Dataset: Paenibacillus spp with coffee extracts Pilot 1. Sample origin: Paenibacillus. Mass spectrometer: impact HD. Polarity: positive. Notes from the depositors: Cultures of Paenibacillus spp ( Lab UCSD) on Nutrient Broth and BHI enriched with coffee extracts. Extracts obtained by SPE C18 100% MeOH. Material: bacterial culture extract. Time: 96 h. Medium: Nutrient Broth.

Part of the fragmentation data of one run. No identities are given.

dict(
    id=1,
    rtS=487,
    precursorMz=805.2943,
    mz=[805.2950, 803.5588, 803.2243, 802.8891, 802.5494, 802.2183, 784.5449, 784.2107, 783.8765, 783.5433],
    rel=[5, 71, 100, 75, 11, 8, 4, 9, 13, 11]
)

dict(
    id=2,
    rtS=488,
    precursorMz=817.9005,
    mz=[817.9007, 816.2994, 816.0510, 805.5453, 805.2952, 794.2871, 793.5396, 793.2110, 780.2798, 780.0280, 779.7785, 779.5251, 768.7665, 496.3210],
    rel=[100, 48, 26, 9, 16, 8, 8, 9, 9, 17, 14, 9, 9, 7]
)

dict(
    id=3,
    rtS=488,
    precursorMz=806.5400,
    mz=[804.5638, 804.2291, 803.8931, 803.5586, 803.2244, 802.8892, 802.5503, 784.5450, 784.2111, 783.8765, 783.5429],
    rel=[6, 16, 40, 76, 100, 63, 3, 4, 8, 11, 10]
)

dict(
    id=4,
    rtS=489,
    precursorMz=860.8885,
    mz=[842.0697, 841.8227, 816.8080, 816.5545, 816.2973, 804.2276, 803.8926, 803.5584, 803.2239, 802.8900, 802.5518, 802.2200, 783.8754, 783.5372],
    rel=[9, 8, 8, 10, 8, 15, 42, 69, 100, 85, 14, 8, 9, 11]
)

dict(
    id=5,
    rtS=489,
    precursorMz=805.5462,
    mz=[805.5449, 803.8934, 803.5583, 803.2241, 802.8895, 802.5514, 802.2175, 784.5449, 784.2109, 783.8762, 783.5424],
    rel=[4, 40, 75, 100, 77, 10, 7, 3, 7, 9, 7]
)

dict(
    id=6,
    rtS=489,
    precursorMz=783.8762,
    mz=[783.8756, 781.5062, 780.7742, 780.5276, 780.2785, 780.0245, 769.2689, 769.0165, 768.7725, 768.5168, 743.2537, 554.3768, 447.2862, 186.1009],
    rel=[100, 1, 2, 5, 6, 3, 2, 2, 2, 2, 2, 1, 1, 1]
)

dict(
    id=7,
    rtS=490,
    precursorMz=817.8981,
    mz=[817.8992, 816.2994, 816.0515, 805.5415, 805.2946, 803.2261, 794.5323, 793.5418, 793.2030, 792.8703, 780.0294, 779.7751, 779.5242, 768.7697],
    rel=[100, 39, 22, 11, 16, 9, 6, 8, 7, 6, 12, 11, 8, 7]
)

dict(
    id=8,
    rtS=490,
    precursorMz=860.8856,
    mz=[842.0667, 841.8149, 837.2546, 816.5525, 816.2996, 804.5617, 804.2238, 803.8929, 803.5581, 803.2228, 802.8881, 802.5482, 802.2145, 783.8771],
    rel=[10, 6, 5, 7, 7, 6, 15, 37, 76, 100, 85, 7, 8, 7]
)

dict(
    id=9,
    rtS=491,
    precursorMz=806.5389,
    mz=[804.5618, 804.2266, 803.8920, 803.5581, 803.2235, 802.8884, 784.2100, 783.8746, 783.5400],
    rel=[5, 15, 40, 76, 100, 62, 5, 8, 8]
)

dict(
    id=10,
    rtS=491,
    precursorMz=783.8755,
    mz=[783.8743, 780.7744, 780.5261, 780.2770, 780.0247, 779.7766, 769.5200, 769.2678, 769.0192, 768.7694, 768.5190, 743.4986, 743.2567, 186.0991],
    rel=[100, 3, 6, 7, 5, 1, 1, 2, 2, 3, 2, 2, 2, 2]
)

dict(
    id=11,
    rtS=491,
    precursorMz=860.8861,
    mz=[841.8237, 837.2468, 836.9047, 819.7985, 816.5494, 816.2987, 804.5590, 804.2256, 803.8917, 803.5573, 803.2217, 802.8870, 802.5480, 802.2199],
    rel=[5, 5, 5, 5, 5, 5, 5, 16, 33, 62, 100, 85, 7, 6]
)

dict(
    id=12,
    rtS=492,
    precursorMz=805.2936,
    mz=[805.2910, 803.5568, 803.2222, 802.8875, 802.5474, 802.2134, 784.2086, 783.8761, 783.5391],
    rel=[5, 74, 100, 76, 7, 5, 5, 7, 5]
)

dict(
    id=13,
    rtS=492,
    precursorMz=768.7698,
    mz=[768.7662, 754.5106, 750.7529, 739.5076, 687.4410, 686.4388, 685.4373, 102.0922],
    rel=[25, 3, 3, 6, 9, 36, 100, 5]
)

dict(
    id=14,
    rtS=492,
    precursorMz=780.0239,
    mz=[780.0248, 778.2014, 776.5121, 768.7729, 768.5166, 758.0099, 743.5024, 743.2490, 736.4915, 554.8720, 554.3660, 447.2855, 389.2473, 116.1086],
    rel=[100, 19, 15, 13, 10, 17, 10, 18, 10, 11, 10, 12, 10, 30]
)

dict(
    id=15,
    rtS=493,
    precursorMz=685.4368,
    mz=[685.4362, 519.2559],
    rel=[100, 1]
)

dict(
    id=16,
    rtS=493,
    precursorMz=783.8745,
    mz=[783.8726, 780.7842, 780.5197, 780.2767, 780.0251, 779.7711, 769.5222, 769.0245, 768.7688, 768.5161, 743.5004, 743.2506, 467.3025, 380.2369],
    rel=[100, 2, 4, 7, 6, 1, 2, 3, 2, 2, 3, 3, 2, 2]
)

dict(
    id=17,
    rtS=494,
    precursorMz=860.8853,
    mz=[842.0633, 841.8163, 837.2433, 836.9054, 820.0594, 816.5489, 804.5556, 804.2226, 803.8889, 803.5551, 803.2220, 802.8867, 802.5496, 802.2142],
    rel=[5, 5, 5, 6, 5, 4, 7, 18, 38, 71, 100, 80, 9, 6]
)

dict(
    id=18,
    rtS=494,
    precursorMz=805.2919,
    mz=[805.2914, 803.5564, 803.2216, 802.8865, 802.5491, 802.2158, 783.8729, 783.5391],
    rel=[4, 74, 100, 76, 5, 4, 3, 3]
)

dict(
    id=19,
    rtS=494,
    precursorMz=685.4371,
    mz=[685.4365],
    rel=[100]
)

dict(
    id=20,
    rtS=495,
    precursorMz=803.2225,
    mz=[803.2215, 784.5422, 784.2088, 783.8740, 783.7733, 783.5381, 758.2665, 525.3483, 496.3239, 467.3019, 438.2808, 409.2606, 380.2341, 117.0572],
    rel=[100, 1, 2, 3, 1, 3, 1, 1, 1, 1, 1, 1, 1, 1]
)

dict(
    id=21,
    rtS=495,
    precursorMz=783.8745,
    mz=[783.8748, 780.7700, 780.5290, 780.2755, 780.0251, 769.2698, 769.0192, 768.7673, 768.5204, 743.7548, 743.4946, 743.2532, 739.4957, 124.0539],
    rel=[100, 3, 9, 8, 8, 3, 5, 5, 3, 2, 4, 3, 3, 2]
)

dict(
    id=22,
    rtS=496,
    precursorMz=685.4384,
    mz=[685.4382],
    rel=[100]
)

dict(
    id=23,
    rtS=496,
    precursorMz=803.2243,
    mz=[803.2236, 784.5403, 784.2132, 783.8781, 783.5441, 769.0228, 525.3459, 496.3273, 467.3044, 447.2884, 438.7864, 438.2819, 389.2414, 117.0573],
    rel=[100, 1, 1, 2, 2, 1, 1, 1, 1, 1, 1, 1, 1, 1]
)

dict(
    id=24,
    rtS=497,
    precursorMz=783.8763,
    mz=[783.8739, 781.5350, 780.7731, 780.5231, 780.2814, 780.0255, 769.2661, 769.0234, 768.7684, 768.5248, 747.7516, 747.0068, 743.2612, 124.0551],
    rel=[100, 3, 4, 7, 10, 7, 5, 6, 5, 3, 2, 3, 2, 3]
)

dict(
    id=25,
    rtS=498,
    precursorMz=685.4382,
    mz=[685.4379],
    rel=[100]
)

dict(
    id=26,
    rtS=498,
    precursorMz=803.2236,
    mz=[803.2236, 795.5510, 784.2072, 783.8727, 783.5331, 583.3904, 554.3713, 525.3479, 496.3262, 467.2999, 447.2872, 438.2788, 409.2589, 389.2421],
    rel=[100, 1, 1, 1, 2, 1, 1, 1, 1, 1, 1, 1, 1, 1]
)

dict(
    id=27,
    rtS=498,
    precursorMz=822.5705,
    mz=[822.5704, 820.3058, 820.0548, 819.8073, 819.5552, 805.0358, 804.2249, 803.8950, 803.5589, 803.2224, 802.8888, 686.4402, 685.4373, 158.1272],
    rel=[100, 5, 7, 8, 5, 4, 6, 16, 29, 46, 40, 8, 22, 11]
)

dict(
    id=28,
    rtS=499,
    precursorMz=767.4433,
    mz=[687.4445, 686.4414, 685.4382, 102.0917],
    rel=[11, 50, 100, 8]
)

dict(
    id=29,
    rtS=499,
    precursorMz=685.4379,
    mz=[685.4375],
    rel=[100]
)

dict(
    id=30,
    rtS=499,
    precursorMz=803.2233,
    mz=[803.2226, 784.2067, 783.8745, 783.5334, 737.5069, 554.3680, 525.3494, 496.8237, 496.3240, 467.3054, 438.2813, 409.2590, 389.2412, 380.2366],
    rel=[100, 1, 1, 1, 1, 1, 1, 1, 1, 1, 1, 1, 1, 1]
)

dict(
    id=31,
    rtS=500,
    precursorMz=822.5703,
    mz=[822.5703, 820.3068, 820.0510, 819.8032, 819.5590, 805.2936, 804.2274, 803.8945, 803.5583, 803.2231, 802.8873, 686.4414, 685.4351, 158.1261],
    rel=[100, 3, 4, 6, 4, 4, 6, 10, 21, 36, 35, 7, 20, 9]
)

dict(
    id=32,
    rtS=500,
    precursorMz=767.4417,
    mz=[687.4450, 686.4413, 685.4370, 102.0919],
    rel=[13, 52, 100, 8]
)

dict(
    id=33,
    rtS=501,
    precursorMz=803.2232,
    mz=[803.2228, 784.2089, 783.8750, 783.5343, 583.3906, 554.3708, 525.3477, 496.3277, 467.3000, 447.2859, 438.2827, 409.2560, 380.2374, 117.0583],
    rel=[100, 1, 1, 1, 1, 1, 1, 1, 1, 1, 1, 1, 1, 1]
)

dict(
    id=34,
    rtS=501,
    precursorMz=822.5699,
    mz=[822.5693, 820.3051, 820.0534, 819.8047, 819.5547, 818.5714, 804.2270, 803.8920, 803.5571, 803.2228, 802.8885, 686.4406, 685.4376, 158.1258],
    rel=[100, 5, 6, 5, 4, 3, 5, 11, 29, 41, 36, 11, 25, 8]
)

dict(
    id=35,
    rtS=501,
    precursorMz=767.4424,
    mz=[687.4447, 686.4420, 685.4371, 102.0921],
    rel=[13, 50, 100, 5]
)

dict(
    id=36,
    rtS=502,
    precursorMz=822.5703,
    mz=[822.5706, 820.3013, 820.0555, 819.8036, 819.5542, 805.2899, 804.2269, 803.8918, 803.5575, 803.2217, 802.8896, 686.4412, 685.4360, 158.1264],
    rel=[100, 6, 6, 6, 3, 3, 7, 13, 25, 43, 37, 11, 32, 9]
)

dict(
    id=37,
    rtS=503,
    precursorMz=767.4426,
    mz=[687.4450, 686.4407, 685.4370, 102.0917],
    rel=[12, 53, 100, 6]
)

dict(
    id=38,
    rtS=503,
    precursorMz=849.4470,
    mz=[823.2388, 822.9026, 822.5697, 822.2350, 803.8958, 803.5543, 803.2221, 802.8897, 687.4429, 686.4416, 685.4371, 104.9562],
    rel=[7, 13, 9, 6, 4, 9, 10, 11, 12, 43, 100, 4]
)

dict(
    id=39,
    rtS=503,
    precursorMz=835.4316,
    mz=[832.5703, 832.2357, 831.9052, 804.2253, 803.8977, 803.5579, 687.4425, 686.4415, 685.4380],
    rel=[3, 5, 4, 3, 4, 4, 11, 48, 100]
)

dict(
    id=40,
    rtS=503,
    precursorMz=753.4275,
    mz=[687.4444, 686.4412, 685.4374, 88.0732],
    rel=[14, 51, 100, 7]
)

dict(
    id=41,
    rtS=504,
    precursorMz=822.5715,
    mz=[822.5719, 820.3022, 820.0571, 819.8076, 819.5516, 805.2974, 804.2246, 803.8918, 803.5574, 803.2245, 802.8890, 686.4431, 685.4388, 158.1264],
    rel=[100, 5, 5, 4, 4, 3, 5, 10, 22, 33, 31, 11, 30, 7]
)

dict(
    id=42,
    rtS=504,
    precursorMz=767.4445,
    mz=[687.4452, 686.4424, 685.4395, 102.0918],
    rel=[12, 51, 100, 5]
)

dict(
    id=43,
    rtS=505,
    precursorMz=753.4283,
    mz=[687.4472, 686.4424, 685.4390, 88.0732],
    rel=[14, 48, 100, 4]
)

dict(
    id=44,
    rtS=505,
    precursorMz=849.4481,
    mz=[823.5715, 823.2394, 822.9043, 822.5739, 822.2388, 804.2235, 803.8948, 803.5593, 803.2222, 802.8892, 687.4472, 686.4420, 685.4391, 186.9713],
    rel=[4, 7, 16, 10, 7, 3, 5, 11, 13, 9, 10, 46, 100, 4]
)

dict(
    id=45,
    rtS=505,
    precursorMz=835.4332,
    mz=[832.5757, 832.2405, 831.9014, 831.5661, 804.2295, 803.5562, 803.2209, 687.4446, 686.4431, 685.4385],
    rel=[4, 4, 3, 4, 4, 3, 4, 11, 49, 100]
)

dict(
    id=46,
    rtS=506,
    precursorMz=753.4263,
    mz=[687.4451, 686.4406, 685.4375, 88.0730],
    rel=[13, 51, 100, 5]
)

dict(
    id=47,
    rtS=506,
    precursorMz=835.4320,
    mz=[832.2362, 831.8997, 804.2293, 803.5611, 803.2244, 687.4439, 686.4416, 685.4376],
    rel=[4, 4, 4, 4, 4, 13, 43, 100]
)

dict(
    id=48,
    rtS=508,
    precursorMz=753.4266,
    mz=[749.8502, 687.4434, 686.4395, 685.4366, 88.0734],
    rel=[3, 11, 52, 100, 8]
)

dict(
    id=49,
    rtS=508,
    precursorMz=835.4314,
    mz=[832.5710, 832.2366, 831.8996, 831.5648, 804.5591, 804.2269, 803.8922, 803.5574, 803.2278, 794.2877, 687.4418, 686.4408, 685.4375, 175.0092],
    rel=[3, 5, 5, 5, 3, 4, 4, 8, 3, 4, 12, 50, 100, 3]
)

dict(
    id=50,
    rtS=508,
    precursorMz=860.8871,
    mz=[841.9172, 837.5781, 837.2429, 836.9113, 819.8087, 804.5626, 804.2250, 803.8915, 803.5566, 803.2233, 802.8876, 685.4366],
    rel=[3, 4, 5, 4, 4, 4, 16, 41, 71, 100, 76, 4]
)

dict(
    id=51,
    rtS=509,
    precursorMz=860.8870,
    mz=[857.2624, 841.8101, 841.5750, 837.5835, 837.2479, 836.9086, 820.0613, 819.8082, 804.5589, 804.2264, 803.8908, 803.5573, 803.2229, 802.8881],
    rel=[4, 3, 3, 4, 5, 5, 5, 3, 6, 19, 40, 71, 100, 86]
)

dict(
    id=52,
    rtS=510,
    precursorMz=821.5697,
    mz=[821.5617, 820.0544, 819.8053, 819.5529, 818.5628, 818.2338, 817.8989, 803.8903, 803.5542, 803.2220, 802.8882, 686.4422, 685.4378, 158.1255],
    rel=[45, 24, 22, 15, 16, 30, 30, 28, 66, 100, 64, 13, 23, 22]
)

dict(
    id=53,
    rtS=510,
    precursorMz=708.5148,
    mz=[706.4823, 665.4722, 664.4572, 663.4541, 609.3932, 608.3968, 607.3912, 553.3256, 552.3290, 551.3281, 496.2664, 495.2629, 439.2011, 104.9568],
    rel=[22, 15, 35, 50, 15, 44, 83, 12, 51, 100, 32, 97, 22, 9]
)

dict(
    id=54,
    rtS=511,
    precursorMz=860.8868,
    mz=[841.9137, 841.5836, 837.5819, 837.2523, 836.9124, 822.5712, 820.3016, 819.8048, 804.5638, 804.2269, 803.8911, 803.5569, 803.2222, 802.8878],
    rel=[4, 4, 5, 5, 5, 4, 4, 4, 6, 19, 34, 74, 100, 89]
)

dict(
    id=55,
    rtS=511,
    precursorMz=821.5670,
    mz=[821.5629, 820.0549, 819.8052, 819.5518, 818.5720, 818.2326, 817.8983, 804.2265, 803.8896, 803.5552, 803.2219, 802.8889, 685.4385, 158.1263],
    rel=[40, 26, 19, 14, 12, 17, 26, 8, 24, 56, 100, 60, 11, 16]
)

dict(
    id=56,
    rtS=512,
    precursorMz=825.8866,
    mz=[823.9113, 823.5743, 823.2391, 822.9044, 822.5696, 822.2350, 821.9001, 804.2241, 803.8907, 803.5574, 803.2222, 802.8878],
    rel=[5, 18, 38, 70, 100, 67, 5, 6, 12, 24, 32, 27]
)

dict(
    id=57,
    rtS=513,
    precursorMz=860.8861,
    mz=[841.9213, 841.5783, 837.5784, 837.2443, 836.9089, 820.3063, 820.0500, 819.7997, 804.5564, 804.2261, 803.8899, 803.5569, 803.2213, 802.8867],
    rel=[4, 4, 4, 7, 6, 4, 5, 6, 7, 17, 37, 67, 100, 80]
)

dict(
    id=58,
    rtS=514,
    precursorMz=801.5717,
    mz=[798.5452, 798.2823, 798.0317, 797.7920, 783.5350, 783.2769, 758.0153, 554.3707, 525.3494, 496.3236, 467.3021, 447.2859, 438.2811, 409.2590],
    rel=[100, 61, 52, 54, 82, 54, 49, 52, 49, 64, 60, 51, 53, 53]
)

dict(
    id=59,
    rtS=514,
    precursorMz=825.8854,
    mz=[823.9072, 823.5729, 823.2402, 822.9038, 822.5699, 822.2351, 821.8966, 804.2263, 803.8914, 803.5555, 803.2220, 802.8881],
    rel=[5, 17, 40, 80, 100, 68, 4, 5, 10, 21, 29, 23]
)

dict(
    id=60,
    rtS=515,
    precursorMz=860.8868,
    mz=[841.9170, 841.5808, 837.5809, 837.2443, 836.9089, 820.3014, 820.0533, 819.8028, 804.5575, 804.2265, 803.8912, 803.5559, 803.2216, 802.8882],
    rel=[4, 5, 7, 9, 5, 5, 4, 7, 7, 21, 41, 70, 100, 85]
)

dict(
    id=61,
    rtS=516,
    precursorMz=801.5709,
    mz=[799.5217, 798.5416, 798.2844, 798.0374, 797.8787, 783.5248, 783.2798, 757.7619, 757.5138, 496.8255, 496.3244, 467.3015, 447.2867, 409.2570],
    rel=[74, 100, 89, 86, 58, 84, 63, 53, 59, 57, 60, 93, 54, 59]
)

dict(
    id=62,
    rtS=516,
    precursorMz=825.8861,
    mz=[823.9053, 823.5735, 823.2383, 822.9045, 822.5696, 822.2347, 821.8974, 804.2254, 803.8906, 803.5581, 803.2222, 802.8881],
    rel=[5, 17, 39, 74, 100, 64, 4, 4, 9, 17, 25, 21]
)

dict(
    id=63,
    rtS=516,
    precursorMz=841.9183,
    mz=[841.9170, 838.2449, 837.9079, 823.2417, 822.9058, 822.5698, 822.2334, 821.9037, 821.5602, 803.5558, 803.2229, 802.8920, 794.7913, 794.5396],
    rel=[100, 11, 8, 20, 37, 63, 53, 9, 6, 7, 8, 9, 6, 9]
)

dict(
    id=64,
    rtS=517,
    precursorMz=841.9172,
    mz=[841.9180, 838.2469, 837.9171, 823.5675, 823.2408, 822.9058, 822.5685, 822.2339, 821.8982, 821.5620, 803.5558, 803.2249, 802.8865, 794.5378],
    rel=[100, 8, 7, 7, 23, 38, 69, 55, 6, 7, 6, 11, 8, 8]
)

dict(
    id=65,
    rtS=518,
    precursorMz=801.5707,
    mz=[799.5175, 798.5388, 798.2875, 797.7908, 783.7831, 783.5322, 783.2793, 758.0143, 757.7651, 757.5089, 496.3262, 467.3040, 438.2806, 380.2347],
    rel=[57, 100, 84, 53, 59, 50, 67, 76, 67, 67, 63, 54, 51, 46]
)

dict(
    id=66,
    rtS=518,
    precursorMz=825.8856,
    mz=[823.9084, 823.5728, 823.2405, 822.9043, 822.5706, 822.2359, 821.9004, 804.2266, 803.8931, 803.5573, 803.2231, 802.8877],
    rel=[6, 16, 35, 69, 100, 61, 4, 4, 8, 13, 19, 18]
)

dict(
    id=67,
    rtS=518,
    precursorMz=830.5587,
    mz=[830.5598, 827.5559, 804.5565, 804.2240, 803.8914, 803.5560, 803.2210, 802.8904, 795.0382, 784.0244, 783.7807, 783.5282, 686.4468, 685.4396],
    rel=[21, 7, 20, 43, 65, 95, 100, 78, 6, 7, 9, 10, 10, 31]
)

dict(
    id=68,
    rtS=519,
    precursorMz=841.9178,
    mz=[841.9164, 838.2466, 837.9158, 823.5702, 823.2374, 822.9018, 822.5688, 822.2340, 821.8966, 821.5670, 803.5532, 803.2213, 802.8896, 794.7839],
    rel=[100, 11, 7, 9, 18, 43, 63, 56, 8, 7, 7, 7, 7, 7]
)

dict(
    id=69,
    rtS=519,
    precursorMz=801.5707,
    mz=[799.2743, 798.5383, 798.2825, 798.0346, 783.5247, 783.2751, 761.7661, 757.5128, 583.3891, 467.3012, 438.2805, 409.2602, 389.2399, 380.2348],
    rel=[35, 100, 86, 53, 35, 44, 37, 38, 37, 42, 34, 37, 37, 36]
)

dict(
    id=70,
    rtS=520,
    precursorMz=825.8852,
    mz=[823.9048, 823.5721, 823.2383, 822.9041, 822.5688, 822.2342, 821.8935, 803.8898, 803.5539, 803.2222, 802.8885],
    rel=[5, 16, 39, 79, 100, 64, 4, 7, 11, 17, 13]
)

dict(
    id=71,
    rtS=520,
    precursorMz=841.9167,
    mz=[841.9172, 838.5822, 838.2468, 837.9197, 823.5704, 823.2396, 822.9051, 822.5683, 822.2346, 821.9013, 821.5591, 803.2288, 794.7874, 794.5345],
    rel=[100, 5, 10, 6, 10, 17, 36, 53, 48, 8, 5, 8, 5, 5]
)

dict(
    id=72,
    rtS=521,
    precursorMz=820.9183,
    mz=[818.2353, 817.8918, 817.5651, 803.8881, 803.5573, 803.2227, 802.8909, 685.4392, 554.3691, 496.3232, 467.3003, 438.2797, 380.2375, 158.1261],
    rel=[25, 24, 23, 27, 78, 100, 86, 16, 14, 15, 14, 23, 13, 29]
)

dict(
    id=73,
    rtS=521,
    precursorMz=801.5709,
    mz=[799.5131, 799.2843, 798.5391, 798.2883, 798.2247, 798.0392, 784.0390, 783.7748, 783.5240, 783.2834, 783.0255, 757.7606, 525.3473, 186.1003],
    rel=[44, 30, 100, 79, 32, 63, 34, 45, 35, 61, 31, 40, 30, 30]
)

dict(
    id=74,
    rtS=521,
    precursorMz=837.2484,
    mz=[837.2454, 834.5641, 834.3130, 834.0648, 820.3101, 820.0580, 819.8029, 819.5496, 812.5485, 794.7850, 794.5342, 794.2840, 686.4388, 685.4363],
    rel=[100, 18, 16, 8, 9, 12, 14, 9, 10, 11, 18, 13, 20, 49]
)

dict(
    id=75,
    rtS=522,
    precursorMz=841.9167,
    mz=[841.9159, 838.5801, 838.2502, 837.9225, 823.5714, 823.2363, 822.9058, 822.5692, 822.2351, 821.8970, 821.5646, 803.2238, 795.0381, 794.5338],
    rel=[100, 5, 9, 5, 7, 14, 31, 45, 45, 4, 4, 5, 4, 4]
)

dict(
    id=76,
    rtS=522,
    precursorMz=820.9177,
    mz=[817.9054, 817.5556, 803.8905, 803.5526, 803.2216, 802.8867, 685.4439, 554.3702, 496.3242, 438.2794, 409.2569, 186.0993, 158.1261, 117.0570],
    rel=[22, 26, 21, 46, 100, 99, 18, 17, 18, 18, 17, 17, 26, 16]
)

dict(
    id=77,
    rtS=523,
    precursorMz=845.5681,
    mz=[845.5727, 843.2610, 842.9195, 842.5852, 842.2525, 841.9177, 841.5827, 823.5707, 823.2388, 822.9048, 822.5692, 822.2336, 803.2226, 685.4369],
    rel=[10, 8, 21, 54, 88, 100, 34, 13, 29, 52, 64, 66, 10, 11]
)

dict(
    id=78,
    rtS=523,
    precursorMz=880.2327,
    mz=[856.5839, 856.2487, 830.2300, 823.8988, 823.5705, 823.2396, 822.9038, 822.5706, 822.2352, 821.8945, 821.5588, 803.5507, 803.2222, 802.8862],
    rel=[7, 4, 3, 4, 15, 35, 73, 100, 75, 11, 5, 6, 5, 5]
)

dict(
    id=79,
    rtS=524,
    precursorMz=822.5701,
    mz=[822.5695, 820.5554, 820.3031, 820.0518, 819.8014, 819.5533, 803.8915, 803.5538, 803.2216, 802.8863, 612.4086, 496.3235, 467.3041, 158.1266],
    rel=[100, 3, 4, 8, 6, 4, 3, 5, 8, 8, 2, 2, 1, 2]
)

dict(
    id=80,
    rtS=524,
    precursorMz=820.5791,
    mz=[817.5599, 803.5555, 803.2218, 802.8868, 685.4357, 554.3661, 525.3447, 496.3249, 467.8024, 467.3019, 438.2832, 409.2576, 158.1263, 117.0571],
    rel=[22, 57, 100, 87, 22, 20, 25, 30, 19, 31, 26, 19, 45, 19]
)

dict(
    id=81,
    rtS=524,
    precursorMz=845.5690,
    mz=[845.5720, 843.2579, 842.9186, 842.5858, 842.2512, 841.9178, 841.5822, 823.5738, 823.2366, 822.9055, 822.5690, 822.2344, 803.2244, 685.4371],
    rel=[8, 12, 27, 51, 100, 96, 33, 11, 21, 54, 76, 59, 8, 10]
)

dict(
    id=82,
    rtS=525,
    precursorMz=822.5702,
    mz=[822.5698, 820.7998, 820.5550, 820.3058, 820.0552, 819.8044, 819.5504, 803.8925, 803.5557, 803.2212, 802.8887, 525.3469, 496.3285, 438.2831],
    rel=[100, 2, 3, 5, 5, 5, 4, 2, 4, 6, 5, 1, 1, 1]
)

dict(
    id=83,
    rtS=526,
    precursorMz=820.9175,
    mz=[817.8966, 817.5696, 803.8876, 803.5540, 803.2197, 802.8867, 783.5261, 621.4177, 583.3928, 554.3665, 525.3448, 496.3265, 438.2834, 158.1259],
    rel=[27, 23, 34, 61, 92, 100, 24, 26, 23, 30, 26, 39, 24, 34]
)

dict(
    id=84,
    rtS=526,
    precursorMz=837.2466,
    mz=[837.2455, 835.0663, 834.8131, 834.5660, 834.3171, 834.0586, 820.5522, 820.0563, 819.8050, 794.5356, 794.2890, 686.4436, 685.4370, 409.2594],
    rel=[100, 8, 9, 14, 9, 9, 7, 9, 15, 8, 8, 20, 38, 8]
)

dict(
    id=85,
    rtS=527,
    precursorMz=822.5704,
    mz=[822.5706, 820.5518, 820.3062, 820.0515, 819.8061, 819.5551, 803.5535, 803.2197, 802.8917, 783.5297, 783.2826, 525.3488, 496.3261, 158.1257],
    rel=[100, 3, 4, 6, 6, 2, 3, 5, 4, 1, 1, 1, 1, 2]
)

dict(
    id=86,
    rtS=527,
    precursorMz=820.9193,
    mz=[817.5544, 803.5539, 803.2216, 802.8883, 783.5253, 583.3889, 525.3455, 496.3240, 467.3037, 438.2792, 409.2573, 389.2456, 380.2376, 158.1254],
    rel=[27, 67, 100, 74, 25, 25, 26, 26, 25, 27, 26, 25, 25, 34]
)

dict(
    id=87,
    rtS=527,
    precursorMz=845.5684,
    mz=[845.5704, 843.5908, 843.2576, 842.9205, 842.5862, 842.2521, 841.9175, 841.5817, 823.5740, 823.2405, 822.9059, 822.5693, 822.2335, 685.4380],
    rel=[8, 4, 8, 18, 50, 94, 100, 36, 10, 21, 46, 69, 53, 8]
)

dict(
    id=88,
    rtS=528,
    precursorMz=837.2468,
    mz=[837.2452, 835.5580, 834.8112, 834.5664, 834.3112, 820.0562, 819.7983, 819.5664, 794.7822, 794.5374, 794.2864, 686.4446, 685.4374, 496.3206],
    rel=[100, 8, 10, 19, 16, 10, 9, 8, 12, 14, 12, 16, 34, 10]
)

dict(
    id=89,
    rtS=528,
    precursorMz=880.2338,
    mz=[856.5959, 823.9028, 823.5761, 823.2388, 822.9048, 822.5694, 822.2347, 821.8948],
    rel=[6, 9, 14, 37, 79, 100, 70, 7]
)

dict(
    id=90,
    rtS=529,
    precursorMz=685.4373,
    mz=[685.4367],
    rel=[100]
)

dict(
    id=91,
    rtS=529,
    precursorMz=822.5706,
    mz=[822.5704, 820.5546, 820.3033, 820.0542, 819.8037, 819.5520, 803.5586, 803.2225, 802.8904, 783.5297, 496.3263, 438.2817, 409.2596, 158.1260],
    rel=[100, 2, 4, 5, 6, 4, 2, 4, 3, 1, 2, 2, 2, 2]
)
